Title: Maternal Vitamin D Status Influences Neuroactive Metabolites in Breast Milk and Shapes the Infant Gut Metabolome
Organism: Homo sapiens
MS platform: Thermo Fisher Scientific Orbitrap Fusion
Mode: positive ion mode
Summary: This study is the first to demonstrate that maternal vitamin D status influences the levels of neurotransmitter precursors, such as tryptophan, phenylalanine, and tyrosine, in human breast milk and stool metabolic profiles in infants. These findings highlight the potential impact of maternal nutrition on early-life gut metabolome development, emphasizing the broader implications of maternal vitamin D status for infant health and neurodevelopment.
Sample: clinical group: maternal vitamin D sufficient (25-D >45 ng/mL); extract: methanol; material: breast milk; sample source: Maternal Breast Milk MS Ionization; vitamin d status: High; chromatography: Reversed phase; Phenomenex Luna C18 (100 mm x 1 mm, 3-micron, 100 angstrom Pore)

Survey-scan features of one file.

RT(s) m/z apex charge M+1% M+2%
2005 641.5712 1.7e4 1 44 -
2005 416.3735 1.7e4 1 38 -
2005 585.4488 1.7e4 - - -
2005 543.9835 1.6e4 - - -
2005 595.4058 1.6e4 - - -
2005 531.4080 1.5e4 1 35 -
2005 605.4264 1.4e4 - - -
2005 635.4487 1.2e4 - - -
2006 391.7853 1.2e4 - - -
2007 124.0869 1.1e5 - - -
2007 144.9821 1.1e5 - - -
2012 162.0761 4.4e4 - - -
2012 139.9879 1.2e5 - - -
2012 156.9907 2.7e4 - - -
2012 637.5012 2.1e4 - - -
2012 184.0016 1.9e4 - - -
2012 515.4288 1.7e4 - - -
2014 100.5100 3.3e4 - - -
2014 111.5220 2.1e4 - - -
2016 124.0869 9.5e4 - - -
2016 100.5101 3.7e4 - - -
2016 113.0168 1.2e4 - - -
2016 111.0205 9.0e4 - - -
2016 547.4392 3.8e4 1 38 -
2016 531.4080 1.6e4 - - -
2016 167.9864 1.4e4 - - -
2016 473.3991 1.2e4 - - -
2018 124.0870 5.8e4 - - -
2018 111.0204 9.8e4 - - -
2020 124.0870 8.1e4 - - -
2020 604.4862 3.6e4 1 25 -
2020 365.1056 2.9e4 - - -
2020 577.3953 2.1e4 - - -
2020 595.4060 1.6e4 - - -
2020 639.5557 1.5e4 1 59 -
2020 641.5716 1.4e4 - - -
2020 514.4256 6.7e4 1 35 9
2020 603.4926 5.9e4 - - -
2020 207.0176 4.3e4 1 8 -
2020 165.9910 3.7e4 - - -
2020 637.5011 3.5e4 1 44 -
2020 550.6286 3.0e4 1 33 -
2020 612.1815 2.4e4 - - -
2020 615.4651 1.9e4 - - -
2020 184.0016 1.8e4 - - -
2020 522.5973 1.4e4 1 37 -
2020 434.3015 1.4e4 - - -
2024 165.9910 3.2e4 - - -
2024 564.4703 1.7e4 - - -
2024 577.3955 1.7e4 - - -
2024 184.0016 1.7e4 - - -
2024 638.5046 1.5e4 - - -
2025 514.4256 6.9e4 1 33 -
2025 617.4808 2.5e4 - - -
2025 639.5558 1.6e4 - - -
2025 522.5972 1.4e4 - - -
2027 202.0777 2.5e4 - - -
2027 434.3012 1.5e4 - - -
2027 593.4752 1.3e4 - - -
2029 111.0203 1.1e5 - - -
2029 115.9641 1.5e4 - - -
2030 112.0180 4.0e4 - - -
2031 136.0216 9.1e4 - - -
2031 604.4861 2.9e4 - - -
2031 637.5010 2.7e4 - - -
2031 563.4668 2.4e4 - - -
2031 641.4786 1.8e4 - - -
2031 577.3956 1.6e4 - - -
2031 595.4059 1.3e4 - - -
2031 615.4648 1.2e4 - - -
2032 610.1837 5.0e4 1 50 -
2032 514.4255 4.4e4 1 38 -
2032 339.3452 4.0e4 - - -
2032 550.6286 1.9e4 - - -
2032 593.4755 1.2e4 - - -
2035 255.1480 1.6e4 - - -
2036 100.5100 4.0e4 - - -
2037 112.0180 7.0e4 - - -
2037 144.9822 5.9e4 - - -
2038 514.4255 3.1e4 - - -
2038 529.4615 9.4e4 1 43 -
2038 433.2985 7.1e4 1 16 -
2038 643.5871 6.5e4 1 43 -
2038 165.9910 4.5e4 - - -
2038 391.2843 3.8e4 2 24 -
2038 162.0761 3.4e4 - - -
2038 184.0016 2.3e4 - - -
2038 416.3735 2.0e4 - - -
2038 543.9835 1.6e4 - - -
2038 380.2364 1.6e4 - - -
2038 379.7400 1.4e4 - - -
2038 475.3998 1.4e4 - - -
2038 548.4416 1.4e4 - - -
2041 141.9833 3.3e4 - - -
2042 124.0870 8.9e4 - - -
2042 149.9308 5.9e4 - - -
2042 207.0176 5.9e4 - - -
2042 610.1836 5.2e4 - - -
2042 514.4254 3.4e4 - - -
2042 547.4393 3.3e4 1 33 -
